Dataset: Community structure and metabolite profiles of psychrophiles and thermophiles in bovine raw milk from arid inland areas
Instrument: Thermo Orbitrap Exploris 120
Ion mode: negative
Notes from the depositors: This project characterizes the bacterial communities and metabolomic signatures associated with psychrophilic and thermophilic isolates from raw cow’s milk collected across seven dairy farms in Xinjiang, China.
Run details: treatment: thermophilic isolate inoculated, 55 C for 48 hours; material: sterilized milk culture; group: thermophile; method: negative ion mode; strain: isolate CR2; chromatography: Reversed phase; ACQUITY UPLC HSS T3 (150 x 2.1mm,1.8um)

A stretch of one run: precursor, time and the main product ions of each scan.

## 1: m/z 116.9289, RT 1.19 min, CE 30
#1 116.9289[100%]
#2 99.9259[3%]
#3 73.0297[2%]

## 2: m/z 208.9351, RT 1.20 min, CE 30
#1 182.6758[100%]
#2 159.3317[93%]
#3 150.6859[83%]
#4 109.6418[80%]
#5 83.9138[94%]

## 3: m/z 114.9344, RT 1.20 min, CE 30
#1 114.9344[100%]
#2 81.7545[8%]
#3 75.6777[7%]
#4 71.0142[9%]
#5 70.7416[8%]
#6 66.6998[7%]

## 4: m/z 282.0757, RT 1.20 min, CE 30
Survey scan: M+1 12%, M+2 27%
#1 146.9617[100%]

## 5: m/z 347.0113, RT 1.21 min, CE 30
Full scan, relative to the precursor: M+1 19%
#1 330.5977[86%]
#2 304.5756[83%]
#3 149.1565[79%]
#4 120.7559[81%]
#5 117.9838[77%]
#6 103.6806[83%]
#7 102.4724[100%]
#8 101.0852[95%]

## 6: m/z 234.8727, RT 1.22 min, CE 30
#1 234.8727[100%]
#2 137.7822[18%]
#3 86.6330[16%]
#4 73.4262[15%]
#5 65.9826[17%]
#6 62.6405[16%]

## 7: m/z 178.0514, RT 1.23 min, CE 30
#1 178.0517[100%]
#2 109.0447[78%]
#3 107.9685[73%]
#4 54.0814[80%]

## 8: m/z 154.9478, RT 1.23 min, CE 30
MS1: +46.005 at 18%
#1 154.9479[100%]
#2 117.8445[28%]
#3 114.0850[22%]
#4 112.1356[22%]
#5 111.0202[45%]

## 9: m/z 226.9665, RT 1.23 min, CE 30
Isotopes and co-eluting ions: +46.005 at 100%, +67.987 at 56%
#1 158.9790[100%]
#2 102.1352[55%]
#3 68.9734[53%]

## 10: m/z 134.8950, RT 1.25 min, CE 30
#1 134.8951[100%]
#2 117.1389[6%]
#3 96.1335[6%]

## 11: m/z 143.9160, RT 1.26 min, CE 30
#1 143.9165[15%]
#2 137.4527[13%]
#3 99.9262[100%]
#4 96.8384[13%]
#5 94.2042[13%]
#6 75.8629[12%]
#7 67.4197[12%]
#8 55.4864[12%]
#9 51.7329[11%]
#10 49.9321[12%]
#11 41.3778[12%]

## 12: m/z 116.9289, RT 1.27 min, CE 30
#1 116.9289[100%]
#2 99.9262[2%]
#3 73.0298[2%]
